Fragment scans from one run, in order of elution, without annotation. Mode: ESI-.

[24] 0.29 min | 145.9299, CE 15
101.5790 : 100
63.9281 : 62
130.9084 : 49

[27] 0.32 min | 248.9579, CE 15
126.9348 : 100

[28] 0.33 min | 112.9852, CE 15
107.5932 : 100

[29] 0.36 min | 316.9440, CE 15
112.9862 : 100
243.8603 : 81
174.9564 : 38
211.8577 : 36
86.9751 : 29
116.9282 : 23
138.9109 : 23
136.9234 : 16
208.8656 : 16
228.8928 : 15
225.8544 : 14

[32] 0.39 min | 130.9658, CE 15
87.2900 : 100
67.2437 : 74
50.1157 : 72
62.2149 : 57
109.5781 : 56
78.2671 : 48
91.1769 : 46
113.3851 : 44
99.0507 : 43
69.9683 : 25
88.8382 : 25

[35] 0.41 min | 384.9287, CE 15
343.1205 : 100
309.8173 : 90
285.8307 : 86
226.8817 : 70
243.8767 : 51
227.8878 : 49
180.9179 : 47
211.8795 : 44
56.9632 : 44
174.9564 : 42
229.8882 : 42
236.8415 : 39
296.8756 : 39
146.9613 : 37
148.8949 : 34
225.8725 : 33
244.8723 : 29
268.8363 : 27
136.9103 : 25
136.9234 : 24
228.8906 : 24
225.8782 : 21

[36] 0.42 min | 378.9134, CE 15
174.9551 : 100
130.9680 : 33
182.2028 : 32
132.9827 : 24
291.8422 : 19
146.9625 : 17
175.9595 : 16
280.8701 : 16
178.9609 : 15
174.9649 : 15
130.9643 : 13
251.8974 : 12
175.1196 : 11
181.9948 : 9
187.0131 : 7
276.8822 : 7
312.1648 : 7

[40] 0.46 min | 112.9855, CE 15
99.9279 : 100

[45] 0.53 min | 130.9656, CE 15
103.9038 : 100

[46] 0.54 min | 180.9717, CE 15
119.0489 : 100
157.0125 : 35

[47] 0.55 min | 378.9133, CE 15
130.9658 : 100
174.9543 : 65
146.9652 : 33
229.1137 : 21
195.1778 : 15
146.9585 : 15
175.9581 : 14
242.9432 : 14
158.9792 : 13
297.1465 : 13
102.9691 : 11
150.9148 : 10
270.8430 : 10
311.1648 : 10
242.0085 : 10
203.8594 : 9
292.8594 : 9
298.1052 : 8
245.8291 : 7

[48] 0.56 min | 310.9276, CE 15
130.9669 : 100
146.9633 : 35
174.9561 : 18
175.9559 : 16
194.9262 : 14
149.8989 : 14
147.9604 : 12
203.9193 : 10
134.9591 : 8
216.8788 : 8
264.8781 : 7
175.1758 : 7
156.8923 : 6
86.9761 : 6
183.0127 : 6
246.9031 : 5
274.8924 : 5
132.9267 : 4
142.9337 : 4
196.9224 : 4
274.8448 : 4
133.9025 : 4

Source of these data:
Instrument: Waters SYNAPT G2-S
